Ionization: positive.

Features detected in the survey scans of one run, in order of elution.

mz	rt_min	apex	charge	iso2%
129.980	1.20	4.1e3	-	-
272.933	1.22	5.4e3	-	-
218.974	1.22	5.0e3	-	-
231.630	1.22	4.3e3	2	-
145.005	1.22	4.2e3	-	-
110.009	1.23	3.2e4	-	-
239.966	1.24	4.1e3	-	-
290.085	1.25	6.2e3	1	-
153.066	1.25	6.2e3	-	-
268.103	1.25	2.1e4	-	-
136.062	1.25	9.0e3	-	-
182.984	1.26	4.1e3	-	-
218.151	1.27	1.6e4	-	-
218.148	1.28	1.7e4	-	-
257.975	1.29	7.5e3	-	-
255.942	1.29	8.7e3	-	-
195.963	1.29	5.3e3	-	-
130.016	1.30	4.3e3	-	-
208.942	1.33	4.5e3	-	-
239.966	1.33	4.1e3	-	-
185.115	1.34	6.5e3	-	-
289.928	1.34	4.4e3	-	-
185.561	1.34	4.1e3	-	-
255.945	1.34	9.0e3	-	-
239.969	1.35	4.3e3	-	-
158.027	1.36	3.1e4	-	-
126.992	1.37	5.0e3	-	-
272.933	1.37	5.2e3	-	-
129.980	1.37	4.6e3	-	-
208.946	1.37	4.1e3	-	-
236.999	1.38	4.3e3	-	-
130.016	1.38	4.0e3	-	-
255.942	1.39	9.3e3	-	-
145.001	1.39	4.2e3	-	-
257.975	1.39	7.5e3	-	-
187.057	1.39	5.8e3	-	-
241.979	1.39	4.1e3	-	-
130.966	1.40	1.6e4	-	-
186.051	1.41	9.9e3	-	-
293.074	1.44	5.4e3	-	-
309.043	1.44	7.7e3	1	-
306.081	1.46	8.9e3	-	-
308.046	1.46	1.2e4	-	-
229.155	1.46	7.2e3	-	-
193.003	1.47	8.2e3	-	-
284.099	1.47	7.4e3	1	-
482.995	1.47	5.6e3	-	-
119.035	1.47	1.3e4	-	-
559.392	1.47	1.1e4	-	-
269.086	1.47	8.8e3	-	-
229.152	1.47	7.6e3	1	-
429.069	1.47	7.6e3	-	-
574.161	1.47	5.6e3	-	-
621.117	1.47	4.7e3	1	-
220.999	1.48	3.2e4	-	-
371.050	1.48	1.5e4	1	-
370.030	1.48	7.2e3	-	-
412.077	1.48	7.1e3	-	-
154.021	1.48	6.1e3	-	-
337.061	1.48	4.8e3	1	-
205.022	1.48	4.8e3	-	-
638.113	1.48	4.5e3	-	-
159.027	1.48	2.0e4	-	-
388.040	1.48	5.8e3	-	-
232.930	1.48	5.2e3	-	-
375.188	1.51	5.7e3	-	-
198.939	1.52	1.8e4	-	-
318.877	1.52	1.5e4	-	-
100.110	1.52	1.3e4	-	-
350.831	1.52	1.2e4	-	-
220.872	1.52	1.1e4	-	-
259.988	1.52	1.0e4	-	-
467.022	1.52	6.5e3	-	-
302.077	1.52	5.2e3	-	-
257.975	1.54	6.7e3	1	-
126.990	1.54	4.9e3	-	-
236.999	1.56	4.5e3	-	-
239.966	1.56	4.4e3	-	-
231.907	1.57	6.2e3	-	-
236.995	1.57	4.3e3	-	-
236.073	1.57	3.1e4	-	-
185.023	1.59	6.4e3	-	-
126.993	1.59	4.5e3	-	-
101.950	1.59	4.4e3	-	-
112.006	1.60	5.0e3	-	-
232.927	1.63	6.4e3	-	-
195.965	1.63	5.2e3	-	-
129.980	1.63	4.3e3	-	-
272.933	1.64	5.7e3	-	-
126.990	1.64	5.0e3	-	-
173.078	1.66	1.3e4	-	-
215.092	1.67	7.8e3	-	-
236.999	1.67	4.2e3	-	-
396.220	1.69	5.9e3	-	-
128.019	1.70	2.5e4	-	-
232.927	1.71	6.3e3	-	-
130.016	1.71	4.3e3	-	-
236.995	1.71	4.1e3	-	-
273.955	1.72	1.5e4	-	-
257.975	1.72	8.2e3	-	-
274.965	1.72	4.0e3	-	-
118.122	1.73	1.1e4	-	-
220.023	1.73	8.5e3	-	-
203.034	1.74	1.1e4	-	-
79.018	1.74	8.8e3	-	-
272.936	1.74	4.8e3	-	-
289.927	1.74	4.1e3	-	-
236.073	1.74	3.2e4	-	-
290.945	1.75	9.7e3	-	-
187.056	1.75	7.4e3	-	-
195.962	1.76	5.5e3	-	-
160.987	1.77	1.7e4	-	-
293.073	1.77	9.4e3	1	-
134.117	1.77	1.4e4	1	-
123.053	1.78	1.3e4	-	-
232.927	1.78	6.0e3	-	-
162.007	1.78	5.4e3	-	-
185.563	1.79	4.1e3	-	-
246.206	1.83	1.9e4	-	-
417.204	1.83	7.1e3	2	-
236.073	1.85	1.6e4	-	-
272.933	1.85	5.8e3	-	-
129.980	1.85	4.8e3	-	-
351.165	1.86	1.3e4	2	-
323.182	1.86	6.5e3	-	-
231.910	1.86	5.9e3	-	-
244.213	1.86	5.2e3	-	-
239.966	1.86	4.5e3	-	-
271.670	1.86	4.4e3	-	-
280.674	1.87	5.9e3	-	-
358.212	1.87	4.2e3	-	-
271.667	1.87	4.0e3	-	-
346.035	1.87	1.3e4	2	-
167.013	1.87	1.1e4	-	-
355.036	1.87	1.0e4	2	-
542.068	1.87	1.0e4	-	-
136.062	1.87	9.5e3	-	-
339.628	1.87	8.6e3	-	-
327.059	1.87	8.4e3	-	-
541.236	1.87	6.5e3	-	-
630.086	1.87	6.1e3	-	-
653.108	1.87	5.1e3	-	-
112.050	1.88	1.1e4	-	-
247.167	1.88	5.5e3	-	-
124.086	1.88	5.2e3	-	-
152.056	1.88	1.7e4	-	-
354.029	1.88	8.0e3	2	-
550.113	1.88	5.4e3	-	-
669.103	1.89	7.7e3	1	-
550.120	1.89	5.5e3	-	-
716.392	1.89	9.4e3	-	-
738.374	1.89	6.3e3	1	-
358.699	1.89	6.2e3	-	-
210.051	1.90	5.2e3	-	-
91.054	1.90	2.7e4	1	-
119.073	1.90	2.0e4	-	-
131.049	1.90	1.9e4	1	-
267.029	1.90	1.7e4	1	-
204.034	1.90	1.3e4	-	-
572.137	1.90	1.3e4	-	-
333.992	1.90	1.3e4	-	-
251.045	1.90	7.3e3	-	-
534.189	1.90	5.3e3	-	-
286.574	1.90	4.6e3	-	-
388.085	1.90	4.4e3	-	-
107.049	1.90	4.2e3	-	-
352.001	1.90	4.1e3	-	-
102.047	1.91	2.9e4	-	-
93.070	1.91	1.5e4	1	-
77.038	1.91	1.4e4	1	-
246.206	1.91	1.3e4	1	-
188.067	1.91	1.2e4	1	-
302.000	1.91	1.1e4	-	-
234.059	1.91	1.1e4	-	-
453.062	1.91	8.1e3	1	-
391.093	1.91	7.6e3	-	-
320.508	1.91	7.4e3	3	-
117.056	1.91	6.4e3	-	-
654.093	1.91	6.2e3	1	-
245.058	1.91	5.8e3	-	-
480.259	1.91	4.1e3	-	-
320.513	1.91	7.6e3	3	-
488.287	1.91	6.1e3	-	-
244.645	1.91	5.7e3	-	-
417.243	1.91	5.4e3	-	-
272.021	1.91	5.1e3	-	-
304.161	1.92	8.8e3	1	-
281.113	1.92	7.9e3	-	-
589.138	1.92	6.5e3	1	-
306.051	1.93	8.6e3	-	-
573.142	1.93	5.5e3	1	-
462.102	1.93	5.1e3	-	-
367.151	1.93	1.2e4	-	-
336.069	1.94	8.6e3	-	-
421.760	1.94	5.5e3	-	-
232.930	1.94	5.0e3	-	-
443.773	1.94	4.4e3	2	-
593.301	1.95	1.5e4	1	-
309.507	1.95	6.7e3	3	-
236.070	1.96	1.0e4	-	-
